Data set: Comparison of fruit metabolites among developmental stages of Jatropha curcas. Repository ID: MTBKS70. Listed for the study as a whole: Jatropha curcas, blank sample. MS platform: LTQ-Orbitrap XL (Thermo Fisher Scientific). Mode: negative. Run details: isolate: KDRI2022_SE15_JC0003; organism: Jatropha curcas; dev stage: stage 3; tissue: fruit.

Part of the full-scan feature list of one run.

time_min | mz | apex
17.44 | 659.181 | 3.3e5
17.44 | 613.176 | 2.3e5
17.44 | 493.043 | 1.6e5
17.44 | 672.157 | 1.6e5
17.44 | 926.243 | 1.5e5
17.44 | 1299.317 | 1.2e5
17.44 | 209.045 | 1.1e5
17.44 | 678.196 | 9.9e4
17.44 | 797.103 | 9.8e4
17.44 | 436.087 | 8.5e4
17.50 | 706.576 | 4.1e5
17.50 | 737.551 | 1.9e5
17.50 | 676.216 | 1.2e5
17.50 | 225.054 | 6.9e4
17.53 | 327.108 | 4.9e5
17.53 | 373.113 | 4.5e5
17.53 | 1256.641 | 3.0e5
17.53 | 802.120 | 2.0e5
17.53 | 165.055 | 1.3e5
17.53 | 627.155 | 1.1e5
17.53 | 153.019 | 9.5e4
17.53 | 645.554 | 8.7e4
17.53 | 609.555 | 6.8e4
17.56 | 495.077 | 4.0e5
17.56 | 497.129 | 3.8e5
17.56 | 451.123 | 2.3e5
17.56 | 643.186 | 2.2e5
17.56 | 1072.299 | 2.1e5
17.56 | 621.072 | 1.7e5
17.56 | 717.597 | 1.5e5
17.56 | 943.160 | 1.4e5
17.56 | 319.096 | 9.9e4
17.56 | 728.269 | 9.0e4
17.56 | 341.087 | 8.5e4
17.56 | 800.232 | 8.4e4
17.56 | 611.159 | 7.0e4
17.56 | 990.168 | 6.7e4
17.59 | 675.191 | 7.5e5
17.59 | 759.168 | 1.1e5
17.59 | 603.104 | 1.0e5
17.65 | 576.038 | 1.9e5
17.65 | 225.056 | 1.8e5
17.65 | 735.066 | 1.2e5
17.68 | 387.129 | 3.7e5
17.68 | 672.242 | 2.7e5
17.68 | 503.197 | 2.6e5
17.68 | 1133.302 | 2.4e5
17.68 | 581.149 | 2.3e5
17.68 | 791.093 | 1.7e5
17.68 | 1145.113 | 1.5e5
17.68 | 647.275 | 1.4e5
17.68 | 1107.078 | 9.9e4
17.68 | 787.098 | 7.8e4
17.68 | 578.152 | 7.5e4
17.68 | 567.534 | 7.1e4
17.71 | 225.068 | 7.9e4
17.74 | 232.119 | 1.9e5
17.74 | 609.144 | 1.9e5
17.74 | 967.066 | 1.4e5
17.77 | 575.030 | 2.4e5
17.77 | 483.030 | 1.5e5
17.77 | 1049.287 | 1.5e5
17.77 | 507.113 | 9.4e4
17.77 | 647.050 | 7.6e4
17.80 | 814.211 | 1.8e5
17.80 | 417.103 | 1.7e5
17.80 | 330.166 | 1.3e5
17.80 | 633.071 | 1.1e5
17.80 | 797.140 | 9.7e4
17.80 | 511.108 | 9.6e4
17.80 | 654.040 | 8.8e4
17.80 | 303.050 | 8.7e4
17.80 | 1021.054 | 8.5e4
17.80 | 685.072 | 8.0e4
17.83 | 425.165 | 5.9e5
17.83 | 1151.067 | 3.1e5
17.83 | 493.038 | 1.4e5
17.83 | 557.019 | 1.3e5
17.83 | 501.079 | 1.1e5
17.83 | 477.160 | 9.2e4
17.83 | 651.082 | 9.0e4
17.83 | 593.149 | 7.9e4
17.86 | 189.077 | 2.8e5
17.86 | 566.024 | 2.2e5
17.86 | 1133.057 | 1.1e5
17.86 | 483.531 | 7.2e4
17.88 | 431.118 | 2.1e5
17.88 | 743.202 | 1.1e5
17.91 | 706.576 | 6.6e5
17.91 | 389.144 | 1.9e5
17.91 | 225.057 | 1.4e5
17.94 | 611.160 | 3.5e5
17.94 | 208.054 | 2.7e5
17.94 | 347.007 | 1.5e5
17.94 | 829.072 | 1.1e5
17.94 | 769.123 | 8.2e4
17.97 | 341.087 | 2.1e5
17.97 | 642.232 | 2.1e5
17.97 | 473.186 | 1.8e5
17.97 | 133.014 | 1.6e5
